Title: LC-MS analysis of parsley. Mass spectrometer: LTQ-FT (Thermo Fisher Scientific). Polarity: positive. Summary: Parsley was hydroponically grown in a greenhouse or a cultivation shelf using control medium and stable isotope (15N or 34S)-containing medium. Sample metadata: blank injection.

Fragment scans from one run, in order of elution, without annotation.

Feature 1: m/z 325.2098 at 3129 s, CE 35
269.172|1.00 / 268.122|0.49 / 307.099|0.09 / 267.168|0.05 / 212.099|0.02 / 308.183|0.02 / 213.149|0.02 / 278.759|0.01 / 237.134|0.01 / 289.289|0.01

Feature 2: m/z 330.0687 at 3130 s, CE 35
313.082|1.00 / 289.123|0.83 / 284.979|0.79 / 267.089|0.69 / 252.952|0.56 / 184.066|0.49 / 253.952|0.49 / 179.958|0.47 / 295.142|0.44 / 255.100|0.40 / 280.104|0.37 / 252.194|0.33 / 196.769|0.30 / 269.162|0.29 / 245.215|0.22 / 321.984|0.21 / 294.233|0.21 / 242.736|0.20 / 203.197|0.19 / 183.164|0.18 / 174.946|0.17 / 277.057|0.17

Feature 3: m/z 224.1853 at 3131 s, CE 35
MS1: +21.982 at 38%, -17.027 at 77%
207.014|1.00 / 182.834|0.79 / 208.043|0.19 / 200.836|0.05 / 177.992|0.02 / 180.121|0.02 / 164.922|0.01 / 196.165|0.01 / 153.138|0.01

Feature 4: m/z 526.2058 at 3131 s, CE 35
479.992|1.00 / 508.514|0.87 / 457.052|0.52 / 445.280|0.49 / 411.501|0.48 / 507.515|0.40 / 378.193|0.37 / 176.068|0.36 / 381.434|0.33 / 509.539|0.33 / 483.186|0.30 / 438.262|0.27 / 517.174|0.24 / 232.063|0.23 / 484.897|0.19 / 462.173|0.15 / 482.188|0.15 / 491.567|0.15 / 198.054|0.15 / 443.002|0.15 / 452.130|0.10

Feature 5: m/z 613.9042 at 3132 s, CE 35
567.528|1.00 / 214.123|0.61 / 554.265|0.48 / 356.084|0.32 / 267.010|0.28 / 349.320|0.27 / 295.087|0.17 / 247.044|0.16

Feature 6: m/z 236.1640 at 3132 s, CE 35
166.004|1.00 / 151.045|0.10 / 221.172|0.03 / 180.184|0.03 / 218.137|0.01 / 179.206|0.01

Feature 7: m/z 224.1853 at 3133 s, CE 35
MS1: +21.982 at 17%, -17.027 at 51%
207.099|1.00 / 182.911|0.92 / 208.105|0.15 / 206.168|0.07 / 200.835|0.04 / 178.035|0.03 / 210.156|0.03 / 214.933|0.02 / 164.965|0.01 / 180.122|0.01

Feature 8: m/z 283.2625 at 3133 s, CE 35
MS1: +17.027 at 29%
265.260|1.00 / 247.161|0.36 / 149.130|0.14 / 94.933|0.14 / 135.066|0.12 / 225.138|0.10 / 123.054|0.09 / 240.982|0.08 / 163.026|0.08 / 108.943|0.08 / 121.118|0.08 / 242.063|0.07 / 237.091|0.07 / 267.148|0.07 / 191.083|0.06 / 165.178|0.06 / 195.091|0.05 / 151.057|0.05 / 96.967|0.05 / 137.075|0.04 / 177.198|0.04 / 183.124|0.04

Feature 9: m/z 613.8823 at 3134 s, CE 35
569.922|1.00 / 596.852|0.82 / 595.296|0.68 / 393.331|0.57 / 408.733|0.56 / 525.100|0.54 / 550.116|0.49 / 571.110|0.48 / 567.153|0.37 / 473.345|0.29 / 411.128|0.27 / 568.341|0.24 / 231.273|0.21 / 424.220|0.18 / 556.771|0.16 / 357.796|0.10

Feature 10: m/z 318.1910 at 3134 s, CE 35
300.295|1.00 / 301.141|0.77 / 282.972|0.44 / 277.076|0.28 / 269.102|0.16 / 241.015|0.12 / 262.099|0.11 / 272.105|0.10 / 282.054|0.09 / 273.040|0.08 / 255.289|0.08 / 168.914|0.07 / 297.195|0.07 / 286.990|0.06 / 289.956|0.06 / 196.016|0.06 / 178.839|0.06 / 222.917|0.05 / 212.137|0.04 / 261.326|0.04 / 149.937|0.04 / 172.116|0.04

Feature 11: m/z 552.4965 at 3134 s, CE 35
506.277|1.00 / 535.155|0.86 / 433.089|0.75 / 245.141|0.39 / 486.671|0.33 / 445.249|0.31 / 516.872|0.29 / 493.823|0.21 / 409.460|0.20 / 219.142|0.18 / 241.239|0.15 / 366.074|0.13

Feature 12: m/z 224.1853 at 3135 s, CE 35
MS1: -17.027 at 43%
206.991|1.00 / 182.932|0.97 / 208.065|0.15 / 200.842|0.06 / 178.088|0.04 / 210.070|0.02 / 179.914|0.02 / 164.177|0.02 / 193.140|0.01 / 188.010|0.01

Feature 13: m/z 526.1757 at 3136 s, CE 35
517.009|1.00 / 509.140|0.85 / 275.301|0.79 / 354.123|0.71 / 499.097|0.70 / 506.152|0.47 / 380.126|0.40 / 349.019|0.36 / 467.482|0.34 / 482.839|0.34 / 507.404|0.30 / 363.819|0.29 / 459.955|0.29 / 508.277|0.28 / 494.886|0.28 / 360.195|0.26 / 372.044|0.19 / 484.657|0.18

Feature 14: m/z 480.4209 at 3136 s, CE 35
462.089|1.00 / 463.198|0.48 / 445.029|0.45 / 422.987|0.39 / 459.834|0.32 / 336.316|0.28 / 417.030|0.27 / 285.270|0.21 / 402.953|0.18 / 331.292|0.18 / 456.252|0.17 / 337.246|0.16 / 398.356|0.15 / 427.068|0.15 / 194.147|0.15 / 343.039|0.14 / 368.377|0.14 / 376.423|0.13 / 384.931|0.13 / 392.226|0.12 / 315.187|0.10 / 400.655|0.09

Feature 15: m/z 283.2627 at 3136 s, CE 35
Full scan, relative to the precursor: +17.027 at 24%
265.180|1.00 / 247.137|0.37 / 109.005|0.20 / 95.055|0.18 / 123.060|0.12 / 135.107|0.11 / 120.949|0.11 / 208.864|0.09 / 241.080|0.08 / 151.103|0.07 / 163.121|0.07 / 181.186|0.06 / 267.081|0.05 / 268.141|0.05 / 97.021|0.05 / 169.033|0.04 / 177.038|0.04 / 254.915|0.04 / 88.928|0.04 / 205.164|0.04 / 81.019|0.04 / 111.139|0.04

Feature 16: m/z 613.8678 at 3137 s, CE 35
590.907|1.00 / 532.193|0.94 / 596.214|0.70 / 575.517|0.67 / 554.023|0.52 / 567.054|0.47 / 479.739|0.46 / 269.092|0.37 / 216.061|0.33 / 402.024|0.29 / 282.279|0.29 / 281.317|0.29 / 579.776|0.29 / 554.918|0.29 / 568.417|0.27 / 283.147|0.27 / 481.309|0.19

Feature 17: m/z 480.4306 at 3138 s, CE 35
462.836|1.00 / 392.256|0.35 / 317.145|0.29 / 457.357|0.29 / 212.760|0.26 / 421.512|0.25 / 335.861|0.24 / 420.224|0.23 / 380.170|0.21 / 439.371|0.18 / 418.783|0.17 / 408.916|0.17 / 381.393|0.17 / 416.934|0.16 / 464.802|0.16 / 453.246|0.13 / 477.566|0.13 / 193.039|0.13 / 402.856|0.13 / 461.705|0.13 / 282.982|0.11 / 224.086|0.09

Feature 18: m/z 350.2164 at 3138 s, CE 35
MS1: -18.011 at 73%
332.080|1.00 / 333.105|0.57 / 315.050|0.27 / 304.064|0.18 / 305.003|0.15 / 331.393|0.15 / 301.099|0.13 / 171.093|0.11 / 289.343|0.10 / 291.107|0.08 / 187.079|0.08 / 292.280|0.08 / 109.118|0.07 / 308.351|0.07 / 219.176|0.06 / 284.730|0.06 / 287.342|0.06 / 110.886|0.06 / 169.048|0.06 / 99.016|0.05 / 227.195|0.05 / 161.050|0.05

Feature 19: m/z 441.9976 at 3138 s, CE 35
424.275|1.00 / 207.845|0.51 / 269.034|0.43 / 406.159|0.39 / 367.973|0.38 / 383.358|0.30 / 423.417|0.28 / 335.342|0.27 / 315.239|0.25 / 283.349|0.23 / 405.355|0.21 / 413.912|0.21 / 347.201|0.21 / 381.222|0.19 / 368.836|0.19 / 377.155|0.17 / 323.321|0.16 / 312.904|0.15 / 366.372|0.15 / 309.271|0.15 / 290.870|0.14 / 200.135|0.13

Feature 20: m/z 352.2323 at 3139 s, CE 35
334.308|1.00 / 316.205|0.13 / 311.387|0.05 / 123.030|0.05 / 285.693|0.04 / 322.393|0.03 / 292.080|0.03 / 304.668|0.03 / 288.979|0.03 / 292.860|0.03 / 302.987|0.03 / 167.088|0.03 / 113.074|0.02 / 290.203|0.02 / 137.112|0.02 / 139.079|0.02 / 264.328|0.02 / 267.312|0.02 / 296.067|0.02 / 278.154|0.02 / 271.107|0.01 / 260.839|0.01

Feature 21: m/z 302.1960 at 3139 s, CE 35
285.044|1.00 / 284.143|0.72 / 267.112|0.35 / 256.791|0.34 / 239.198|0.23 / 260.962|0.22 / 168.977|0.18 / 249.108|0.15 / 231.128|0.11 / 184.956|0.10 / 101.030|0.09 / 253.225|0.09 / 203.186|0.09 / 228.284|0.08 / 252.121|0.08 / 270.140|0.08 / 279.313|0.07 / 153.990|0.06 / 259.258|0.06 / 255.920|0.05 / 226.015|0.05 / 162.122|0.04

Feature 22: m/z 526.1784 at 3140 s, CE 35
508.175|1.00 / 452.196|0.55 / 490.170|0.51 / 485.046|0.49 / 352.986|0.34 / 320.967|0.30 / 333.138|0.27 / 467.952|0.22 / 473.202|0.22 / 454.153|0.20 / 293.180|0.19 / 483.297|0.17 / 220.882|0.17 / 195.004|0.16 / 480.099|0.14 / 351.205|0.12 / 308.051|0.11 / 287.083|0.10 / 266.118|0.10 / 434.461|0.10 / 412.351|0.08 / 432.289|0.08

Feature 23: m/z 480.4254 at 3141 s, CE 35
462.259|1.00 / 444.493|0.36 / 463.166|0.19 / 171.203|0.17 / 282.918|0.17 / 349.358|0.17 / 445.127|0.14 / 335.050|0.13 / 434.976|0.11 / 459.241|0.10 / 255.073|0.09 / 213.131|0.09 / 265.903|0.09 / 457.784|0.08 / 427.085|0.07 / 154.832|0.07 / 323.205|0.06 / 295.173|0.06 / 292.193|0.05 / 159.058|0.05 / 265.186|0.04 / 420.100|0.04

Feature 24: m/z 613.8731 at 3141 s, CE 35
578.630|1.00 / 504.234|0.94 / 536.945|0.68 / 207.233|0.55 / 552.178|0.43 / 502.391|0.40 / 476.315|0.38 / 570.980|0.38 / 508.105|0.37 / 409.333|0.35 / 597.346|0.32 / 440.668|0.29 / 483.660|0.27 / 315.052|0.21 / 430.872|0.20

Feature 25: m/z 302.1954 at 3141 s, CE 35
285.145|1.00 / 284.129|0.89 / 260.840|0.61 / 267.104|0.54 / 256.277|0.32 / 256.934|0.31 / 239.186|0.29 / 226.748|0.15 / 257.837|0.13 / 278.937|0.13 / 270.854|0.12 / 243.010|0.09 / 101.086|0.08 / 203.145|0.06 / 185.064|0.06 / 97.016|0.06 / 223.926|0.06 / 207.176|0.05 / 140.947|0.05 / 169.052|0.05 / 181.063|0.05 / 212.155|0.05

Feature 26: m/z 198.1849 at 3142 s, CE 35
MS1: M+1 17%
82.959|1.00 / 96.905|0.96 / 121.011|0.55 / 106.961|0.53 / 92.874|0.53 / 95.052|0.50 / 80.876|0.49 / 68.912|0.42 / 111.011|0.37 / 180.087|0.35 / 100.060|0.29 / 128.068|0.28 / 114.050|0.26 / 125.065|0.24 / 78.999|0.24 / 135.020|0.18 / 163.171|0.17 / 85.995|0.15 / 71.967|0.15 / 70.931|0.15 / 66.908|0.13 / 124.146|0.11

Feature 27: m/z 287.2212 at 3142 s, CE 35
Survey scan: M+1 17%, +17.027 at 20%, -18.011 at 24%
269.129|1.00 / 174.948|0.44 / 224.861|0.21 / 245.875|0.18 / 186.995|0.13 / 251.185|0.13 / 110.961|0.12 / 270.083|0.09 / 229.079|0.09 / 206.989|0.08 / 189.157|0.07 / 227.194|0.07 / 124.973|0.07 / 213.183|0.06 / 223.142|0.05 / 241.097|0.05 / 149.114|0.05 / 255.098|0.04 / 109.051|0.04 / 195.040|0.03 / 137.156|0.03 / 209.184|0.03

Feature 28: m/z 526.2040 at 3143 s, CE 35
507.586|1.00 / 482.277|0.59 / 509.231|0.42 / 516.544|0.39 / 271.283|0.28 / 485.255|0.22 / 422.074|0.22 / 503.705|0.20 / 497.885|0.19 / 305.158|0.12 / 435.858|0.12 / 410.141|0.11 / 508.453|0.11 / 338.344|0.06 / 328.963|0.06

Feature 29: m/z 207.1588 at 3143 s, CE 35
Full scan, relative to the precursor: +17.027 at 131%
150.960|1.00 / 132.976|0.56 / 145.003|0.44 / 88.963|0.25 / 189.153|0.09 / 178.999|0.04 / 100.989|0.04 / 165.951|0.03 / 191.072|0.03 / 149.069|0.03 / 161.008|0.03 / 123.067|0.02 / 118.956|0.02 / 147.017|0.02 / 193.013|0.01 / 106.967|0.01

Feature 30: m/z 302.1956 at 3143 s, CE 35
285.126|1.00 / 284.124|0.41 / 257.100|0.29 / 267.065|0.25 / 260.760|0.22 / 227.163|0.17 / 265.948|0.15 / 256.200|0.14 / 273.991|0.14 / 239.147|0.14 / 270.925|0.12 / 253.067|0.09 / 258.145|0.09 / 224.901|0.07 / 258.931|0.06 / 278.964|0.06 / 139.027|0.05 / 243.070|0.05 / 152.865|0.04 / 164.946|0.04 / 216.016|0.04 / 139.896|0.04

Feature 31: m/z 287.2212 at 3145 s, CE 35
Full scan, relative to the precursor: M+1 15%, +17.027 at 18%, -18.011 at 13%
269.135|1.00 / 225.090|0.27 / 174.805|0.20 / 222.868|0.19 / 163.148|0.17 / 124.980|0.14 / 245.895|0.12 / 241.049|0.11 / 244.053|0.09 / 213.148|0.09 / 251.169|0.08 / 242.302|0.08 / 228.971|0.07 / 199.003|0.06 / 111.021|0.06 / 269.807|0.05 / 157.033|0.05 / 256.006|0.05 / 246.878|0.05 / 243.059|0.05 / 188.859|0.04 / 131.110|0.04

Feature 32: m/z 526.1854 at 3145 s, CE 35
467.275|1.00 / 508.393|0.56 / 480.503|0.52 / 220.901|0.26 / 471.330|0.25 / 499.034|0.25 / 441.010|0.16 / 462.259|0.12 / 491.367|0.12 / 484.982|0.10 / 279.955|0.10

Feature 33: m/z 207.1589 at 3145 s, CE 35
151.086|1.00 / 132.926|0.52 / 145.113|0.27 / 88.949|0.23 / 189.122|0.10 / 149.158|0.05 / 106.923|0.03 / 119.083|0.03 / 191.026|0.02 / 179.066|0.02 / 166.131|0.01 / 123.005|0.01 / 164.932|0.01 / 146.990|0.01 / 191.879|0.01 / 186.067|0.01

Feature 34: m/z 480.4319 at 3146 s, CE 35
462.275|1.00 / 471.408|0.70 / 433.867|0.60 / 152.876|0.58 / 462.944|0.48 / 411.944|0.35 / 394.286|0.26 / 452.171|0.26 / 186.939|0.24 / 195.223|0.22 / 310.110|0.21 / 331.000|0.18 / 438.999|0.18 / 469.205|0.16 / 285.089|0.15 / 438.336|0.15 / 449.961|0.14 / 460.464|0.14 / 445.040|0.14 / 392.113|0.12 / 440.143|0.12 / 423.350|0.11

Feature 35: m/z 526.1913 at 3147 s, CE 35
484.778|1.00 / 507.471|0.91 / 452.657|0.90 / 466.145|0.84 / 470.141|0.76 / 446.001|0.55 / 517.039|0.54 / 370.150|0.34 / 467.078|0.29 / 471.696|0.28 / 443.710|0.28 / 270.054|0.28 / 480.394|0.26 / 383.346|0.24

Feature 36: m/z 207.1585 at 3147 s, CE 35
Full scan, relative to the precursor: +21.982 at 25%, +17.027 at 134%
150.951|1.00 / 133.009|0.55 / 145.042|0.34 / 88.954|0.26 / 189.052|0.09 / 149.085|0.06 / 179.062|0.05 / 160.992|0.04 / 165.062|0.03 / 106.929|0.02 / 100.967|0.02 / 191.033|0.02 / 72.992|0.01

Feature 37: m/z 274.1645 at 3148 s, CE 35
257.100|1.00 / 239.045|0.21 / 169.110|0.03 / 237.858|0.02 / 214.063|0.02 / 211.103|0.02 / 225.119|0.01 / 242.123|0.01

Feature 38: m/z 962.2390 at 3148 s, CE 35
863.698|1.00 / 943.995|0.40

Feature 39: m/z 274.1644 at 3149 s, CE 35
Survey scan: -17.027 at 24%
257.091|1.00 / 239.061|0.22 / 242.728|0.03 / 169.071|0.02 / 218.127|0.02 / 211.158|0.02 / 228.177|0.01 / 165.099|0.01 / 229.002|0.01 / 227.239|0.01 / 216.236|0.01

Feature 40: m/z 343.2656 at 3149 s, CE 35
325.170|1.00 / 255.156|0.05 / 307.271|0.03 / 297.113|0.03 / 298.237|0.02 / 181.204|0.02 / 285.209|0.02 / 326.166|0.01 / 247.051|0.01 / 158.884|0.01 / 302.036|0.01

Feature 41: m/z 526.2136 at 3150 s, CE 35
482.351|1.00 / 508.597|0.83 / 467.520|0.49 / 483.154|0.44 / 198.814|0.42 / 487.862|0.41 / 393.321|0.37 / 517.340|0.35 / 356.898|0.26 / 470.541|0.26 / 421.867|0.24 / 489.744|0.24 / 267.989|0.20 / 452.325|0.20 / 468.909|0.19 / 464.157|0.15 / 328.203|0.13 / 207.202|0.12

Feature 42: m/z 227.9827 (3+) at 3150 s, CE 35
186.993|1.00 / 210.177|0.17 / 209.223|0.15 / 211.209|0.12 / 186.375|0.09 / 170.063|0.08 / 191.199|0.08 / 193.120|0.07 / 175.270|0.05 / 169.042|0.05 / 192.225|0.04 / 109.107|0.04 / 181.175|0.02 / 197.219|0.02 / 121.096|0.02 / 200.221|0.02 / 183.585|0.02 / 99.934|0.02 / 167.151|0.01 / 148.825|0.01 / 135.232|0.01 / 155.037|0.01

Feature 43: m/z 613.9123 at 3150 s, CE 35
567.767|1.00 / 270.122|0.92 / 458.235|0.86 / 409.305|0.82 / 595.525|0.70 / 507.472|0.62 / 298.337|0.52 / 378.952|0.43 / 596.838|0.40 / 355.150|0.34 / 555.035|0.30 / 443.675|0.26 / 573.233|0.25 / 323.063|0.21 / 367.230|0.21

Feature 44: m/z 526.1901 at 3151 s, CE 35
508.049|1.00 / 419.274|0.53 / 480.039|0.51 / 326.369|0.43 / 458.052|0.42 / 409.091|0.38 / 468.502|0.37 / 420.123|0.33 / 489.083|0.32 / 437.195|0.30 / 304.085|0.27 / 438.911|0.21 / 309.975|0.20 / 222.883|0.19 / 319.133|0.16 / 484.186|0.14

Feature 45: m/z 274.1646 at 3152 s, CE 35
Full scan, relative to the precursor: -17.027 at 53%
256.967|1.00 / 238.979|0.23 / 210.903|0.02 / 169.187|0.02 / 229.047|0.02 / 233.114|0.01 / 243.030|0.01

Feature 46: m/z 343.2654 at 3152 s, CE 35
325.275|1.00 / 307.179|0.04 / 297.137|0.03 / 255.058|0.02 / 302.086|0.02 / 269.020|0.02 / 298.202|0.02 / 123.038|0.01 / 243.077|0.01 / 185.113|0.01 / 245.005|0.01

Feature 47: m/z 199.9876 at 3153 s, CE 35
158.913|1.00 / 182.144|0.03 / 83.982|0.03 / 83.017|0.03 / 68.989|0.03 / 81.034|0.02 / 97.029|0.02 / 157.815|0.02 / 107.131|0.02 / 98.126|0.02 / 81.984|0.02 / 121.989|0.02 / 181.170|0.02 / 111.990|0.02 / 111.056|0.02 / 163.097|0.02 / 176.835|0.02 / 108.024|0.02 / 99.903|0.02 / 115.074|0.01 / 153.044|0.01 / 95.982|0.01

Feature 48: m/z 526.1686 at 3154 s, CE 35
366.352|1.00 / 463.145|0.82 / 507.852|0.75 / 321.749|0.59 / 464.289|0.57 / 481.261|0.55 / 450.206|0.52 / 419.044|0.42 / 484.881|0.42 / 337.833|0.35 / 198.015|0.31 / 282.210|0.30 / 498.914|0.29 / 393.260|0.22 / 382.225|0.20 / 511.727|0.19 / 482.140|0.18 / 296.289|0.18 / 365.216|0.17 / 156.883|0.15 / 479.283|0.12 / 437.367|0.11

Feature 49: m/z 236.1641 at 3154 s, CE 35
165.981|1.00 / 151.002|0.10 / 221.033|0.04 / 180.087|0.03 / 178.972|0.01

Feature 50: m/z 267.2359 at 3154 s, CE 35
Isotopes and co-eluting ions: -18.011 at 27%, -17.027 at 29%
249.057|1.00 / 209.131|0.39 / 122.978|0.28 / 250.119|0.27 / 169.060|0.25 / 234.928|0.21 / 231.170|0.19 / 108.976|0.17 / 207.122|0.16 / 178.958|0.15 / 251.035|0.13 / 96.982|0.12 / 224.913|0.11 / 220.768|0.11 / 193.193|0.10 / 139.060|0.10 / 155.050|0.10 / 147.056|0.08 / 191.110|0.08 / 197.109|0.08 / 173.094|0.08 / 94.891|0.07

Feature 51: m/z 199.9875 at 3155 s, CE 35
158.852|1.00 / 182.114|0.04 / 97.926|0.03 / 84.069|0.03 / 69.014|0.02 / 164.161|0.02 / 181.141|0.02 / 94.041|0.02 / 69.914|0.02 / 82.994|0.02 / 126.118|0.02 / 155.945|0.02 / 122.056|0.02 / 93.071|0.01 / 108.879|0.01 / 81.040|0.01 / 183.075|0.01 / 111.997|0.01 / 100.953|0.01 / 85.985|0.01 / 97.067|0.01 / 125.032|0.01

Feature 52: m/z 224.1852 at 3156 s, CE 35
207.102|1.00 / 182.925|0.92 / 208.073|0.22 / 206.019|0.05 / 177.973|0.02 / 164.951|0.02 / 179.967|0.01 / 98.052|0.01 / 167.943|0.01

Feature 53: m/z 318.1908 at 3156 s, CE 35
301.064|1.00 / 283.043|0.71 / 300.174|0.57 / 254.855|0.42 / 272.864|0.23 / 287.106|0.17 / 229.082|0.17 / 277.026|0.14 / 168.986|0.12 / 261.194|0.11 / 262.168|0.11 / 282.224|0.10 / 269.069|0.09 / 273.983|0.09 / 150.969|0.07 / 155.141|0.05 / 238.989|0.05 / 138.106|0.05 / 198.986|0.04 / 180.856|0.04 / 226.808|0.04 / 264.935|0.04

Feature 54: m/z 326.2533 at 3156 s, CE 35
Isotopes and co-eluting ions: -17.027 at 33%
309.160|1.00 / 270.181|0.87 / 269.322|0.52 / 308.171|0.45 / 284.804|0.33 / 215.024|0.24 / 233.041|0.10 / 251.219|0.08 / 108.992|0.07 / 225.172|0.07 / 268.030|0.06 / 152.029|0.05 / 299.187|0.05 / 153.096|0.04 / 218.124|0.04 / 247.221|0.04 / 291.220|0.03 / 237.024|0.03 / 227.140|0.03 / 213.043|0.02 / 130.983|0.02 / 185.078|0.02

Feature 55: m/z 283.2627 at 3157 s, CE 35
265.184|1.00 / 247.199|0.41 / 94.961|0.26 / 108.983|0.20 / 149.051|0.15 / 267.199|0.14 / 135.052|0.14 / 163.113|0.11 / 121.029|0.09 / 151.047|0.09 / 123.061|0.08 / 225.111|0.07 / 241.231|0.06 / 155.033|0.06 / 223.206|0.06 / 205.263|0.05 / 241.997|0.05 / 153.013|0.04 / 137.081|0.04 / 169.023|0.04 / 209.179|0.04 / 185.156|0.04

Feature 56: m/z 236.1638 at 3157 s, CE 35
166.035|1.00 / 150.971|0.10 / 180.081|0.03 / 221.176|0.02 / 218.077|0.02 / 179.073|0.01 / 194.957|0.01

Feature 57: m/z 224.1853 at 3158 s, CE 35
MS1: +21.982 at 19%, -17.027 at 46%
206.989|1.00 / 182.932|0.75 / 208.065|0.16 / 200.820|0.05 / 179.884|0.03 / 178.037|0.02 / 210.014|0.02 / 196.158|0.01

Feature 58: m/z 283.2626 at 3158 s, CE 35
265.280|1.00 / 247.282|0.44 / 94.967|0.27 / 149.125|0.20 / 108.906|0.19 / 267.168|0.15 / 135.125|0.14 / 241.153|0.11 / 163.181|0.11 / 225.077|0.10 / 177.188|0.09 / 209.061|0.09 / 80.885|0.08 / 165.170|0.08 / 90.970|0.07 / 223.205|0.07 / 205.078|0.07 / 120.999|0.06 / 239.083|0.06 / 169.087|0.06 / 237.053|0.06 / 136.969|0.05

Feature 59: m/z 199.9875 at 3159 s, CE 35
158.887|1.00 / 84.030|0.04 / 112.063|0.03 / 83.057|0.03 / 183.169|0.03 / 108.093|0.03 / 96.055|0.03 / 111.052|0.02 / 181.080|0.02 / 106.993|0.02 / 69.101|0.02 / 98.107|0.02 / 140.067|0.02 / 80.921|0.02 / 122.008|0.02 / 82.030|0.02 / 97.132|0.01 / 93.878|0.01 / 124.965|0.01 / 92.979|0.01 / 67.060|0.01 / 100.070|0.01

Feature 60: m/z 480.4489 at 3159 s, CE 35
462.935|1.00 / 461.788|0.85 / 392.913|0.45 / 416.469|0.33 / 313.049|0.23 / 445.098|0.20 / 434.813|0.20 / 330.679|0.17 / 339.035|0.17 / 422.262|0.16 / 273.147|0.16 / 291.166|0.15 / 443.990|0.14 / 307.096|0.14 / 439.337|0.14 / 340.733|0.12 / 419.322|0.12 / 317.349|0.11 / 402.932|0.10 / 377.055|0.10 / 436.896|0.10 / 440.802|0.09
